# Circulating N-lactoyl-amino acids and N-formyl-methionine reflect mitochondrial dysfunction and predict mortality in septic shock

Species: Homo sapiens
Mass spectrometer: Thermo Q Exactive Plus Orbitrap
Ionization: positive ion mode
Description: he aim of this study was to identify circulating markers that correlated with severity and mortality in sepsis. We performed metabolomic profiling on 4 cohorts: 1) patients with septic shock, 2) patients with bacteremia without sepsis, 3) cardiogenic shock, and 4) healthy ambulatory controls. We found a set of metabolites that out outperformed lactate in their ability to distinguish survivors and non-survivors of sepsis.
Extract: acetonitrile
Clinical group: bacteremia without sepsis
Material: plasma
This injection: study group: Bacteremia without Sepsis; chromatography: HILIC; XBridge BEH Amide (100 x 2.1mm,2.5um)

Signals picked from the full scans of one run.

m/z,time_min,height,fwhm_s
239.091,3.74,1.2e5,5
153.091,3.74,1.1e5,8
649.323,3.74,1.1e5,8
141.066,3.74,1.0e5,11
98.060,3.74,9.7e4,20
203.048,3.74,9.5e4,4
120.011,3.74,8.9e4,25
124.112,3.74,8.9e4,5
500.285,3.74,8.7e4,5
421.204,3.74,8.0e4,6
186.076,3.74,7.6e4,10
137.060,3.74,7.4e4,10
554.186,3.74,7.3e4,5
100.039,3.74,7.0e4,47
224.092,3.74,7.0e4,5
157.061,3.74,6.9e4,7
165.055,3.74,6.8e4,4
158.081,3.74,6.5e4,22
90.055,3.74,6.3e4,25
125.096,3.74,6.3e4,5
651.338,3.74,5.6e4,5
141.055,3.74,5.4e4,8
95.086,3.74,5.4e4,32
155.070,3.74,5.1e4,41
139.075,3.74,4.7e4,11
238.107,3.74,4.5e4,11
542.332,3.74,4.3e4,6
81.070,3.74,4.3e4,37
185.117,3.74,4.2e4,6
209.103,3.74,3.6e4,5
101.060,3.74,3.5e4,36
97.065,3.74,3.5e4,35
105.070,3.74,3.4e4,25
146.081,3.74,3.0e4,26
154.050,3.74,2.9e4,14
113.046,3.74,2.9e4,30
103.075,3.76,6.0e5,8
182.048,3.76,5.9e5,5
289.126,3.76,5.7e5,6
124.087,3.76,5.5e5,60
125.071,3.76,2.1e5,23
113.060,3.76,2.1e5,5
648.159,3.76,1.8e5,5
144.982,3.76,1.4e5,46
337.175,3.76,1.4e5,6
170.970,3.76,1.2e5,7
303.134,3.76,9.9e4,8
187.071,3.76,9.8e4,7
97.076,3.76,8.6e4,10
102.066,3.76,8.0e4,10
425.210,3.76,7.5e4,5
146.980,3.76,7.4e4,24
107.086,3.76,6.6e4,8
255.097,3.76,6.4e4,5
126.055,3.76,6.2e4,21
135.080,3.76,6.1e4,17
268.102,3.76,6.0e4,5
403.226,3.76,5.5e4,5
591.316,3.76,4.7e4,7
109.101,3.76,3.9e4,34
87.044,3.76,3.8e4,6
127.075,3.76,3.7e4,30
131.082,3.76,3.4e4,39
246.124,3.76,3.1e4,7
271.092,3.78,5.6e5,8
483.343,3.78,4.9e5,7
412.284,3.78,4.2e5,6
175.071,3.78,2.3e5,7
177.112,3.78,2.0e5,6
239.106,3.78,4.5e4,20
245.100,3.80,6.3e5,5
196.060,3.80,4.2e5,6
254.220,3.80,3.2e5,7
85.028,3.80,2.2e5,10
488.298,3.80,2.2e5,7
256.224,3.80,1.2e5,7
252.125,3.80,1.1e5,6
286.140,3.80,8.0e4,7
187.096,3.80,7.4e4,8
454.316,3.80,6.7e4,5
150.112,3.80,5.8e4,6
393.223,3.80,4.3e4,10
247.167,3.80,3.0e4,7
414.053,3.82,6.0e5,6
299.139,3.82,3.3e5,16
244.065,3.82,2.6e5,6
376.166,3.82,2.2e5,27
221.092,3.82,1.9e5,6
676.187,3.82,1.4e5,11
269.059,3.82,1.0e5,6
554.242,3.82,9.9e4,6
251.075,3.82,8.1e4,9
120.044,3.82,7.7e4,7
482.192,3.82,6.8e4,7
531.310,3.82,6.4e4,6
243.069,3.82,6.4e4,6
756.143,3.82,6.1e4,5
401.210,3.82,5.6e4,5
483.128,3.82,5.2e4,5
633.255,3.82,5.1e4,7
272.070,3.82,4.5e4,7
214.089,3.82,3.4e4,16
761.301,3.82,3.1e4,6
293.098,3.82,3.0e4,7
146.118,3.84,3.9e5,7
100.112,3.84,3.4e5,19
179.091,3.84,2.3e5,6
302.196,3.84,2.0e5,9
100.022,3.84,1.9e5,6
266.139,3.84,1.7e5,9
201.073,3.84,1.3e5,5
196.118,3.84,1.2e5,5
133.086,3.84,8.8e4,11
251.128,3.84,6.2e4,9
305.149,3.84,5.5e4,10
189.069,3.84,3.9e4,7
681.142,3.84,3.8e4,10
229.118,3.84,3.8e4,6
162.055,3.86,5.5e5,6
269.138,3.86,4.0e5,5
98.071,3.86,1.6e5,73
118.065,3.86,1.4e5,8
144.044,3.86,6.7e4,5
335.124,3.86,5.3e4,15
206.118,3.86,4.7e4,8
463.087,3.86,4.5e4,5
225.061,3.89,6.0e5,6
298.115,3.89,5.4e5,8
166.072,3.89,3.9e5,8
257.226,3.89,3.6e5,5
269.088,3.89,3.1e5,8
271.075,3.89,2.7e5,5
161.063,3.89,6.9e4,6
347.185,3.89,6.6e4,5
528.316,3.89,6.4e4,9
360.069,3.89,6.2e4,5
209.117,3.89,6.2e4,6
191.107,3.89,5.9e4,5
207.051,3.89,5.5e4,5
204.044,3.89,5.4e4,5
180.087,3.89,4.6e4,12
138.066,3.89,4.3e4,19
249.021,3.89,3.8e4,6
258.818,3.89,3.7e4,9
718.022,3.89,3.5e4,11
316.086,3.89,3.3e4,6
129.102,3.89,3.2e4,34
138.043,3.89,3.2e4,8
392.155,3.91,4.5e5,5
430.316,3.91,2.9e5,6
199.096,3.91,2.9e5,5
245.095,3.91,2.7e5,5
173.128,3.91,2.3e5,13
337.142,3.91,1.9e5,16
125.060,3.91,1.1e5,5
163.075,3.91,9.7e4,6
270.170,3.91,9.4e4,8
89.035,3.91,8.9e4,16
134.060,3.91,8.0e4,6
375.128,3.91,8.0e4,5
156.077,3.91,7.9e4,47
834.319,3.91,7.9e4,8
235.133,3.91,7.8e4,8
274.165,3.91,7.1e4,6
151.075,3.91,6.7e4,6
203.081,3.91,6.7e4,13
319.129,3.91,5.9e4,6
98.919,3.91,5.8e4,14
256.821,3.91,5.7e4,14
210.113,3.91,5.5e4,5
207.138,3.91,5.2e4,6
142.061,3.91,4.9e4,13
630.384,3.91,4.7e4,5
253.143,3.91,4.7e4,8
170.081,3.91,4.5e4,19
377.169,3.91,4.1e4,16
672.395,3.91,3.8e4,5
288.119,3.91,3.4e4,5
389.125,3.91,3.3e4,8
263.139,3.91,3.2e4,5
154.086,3.91,3.1e4,18
310.165,3.91,3.0e4,8
315.195,3.91,3.0e4,5
217.122,3.91,2.9e4,5
80.948,3.93,6.7e5,15
237.087,3.93,6.7e5,6
397.110,3.93,5.8e5,6
219.076,3.93,2.5e5,6
82.945,3.93,2.5e5,15
162.058,3.93,2.4e5,6
104.071,3.93,2.2e5,51
96.922,3.93,1.9e5,14
168.066,3.93,1.9e5,8
75.055,3.93,1.6e5,113
155.045,3.93,1.6e5,6
145.032,3.93,1.5e5,8
172.072,3.93,1.2e5,8
482.228,3.93,1.1e5,6
85.040,3.93,8.7e4,113
343.005,3.93,7.8e4,13
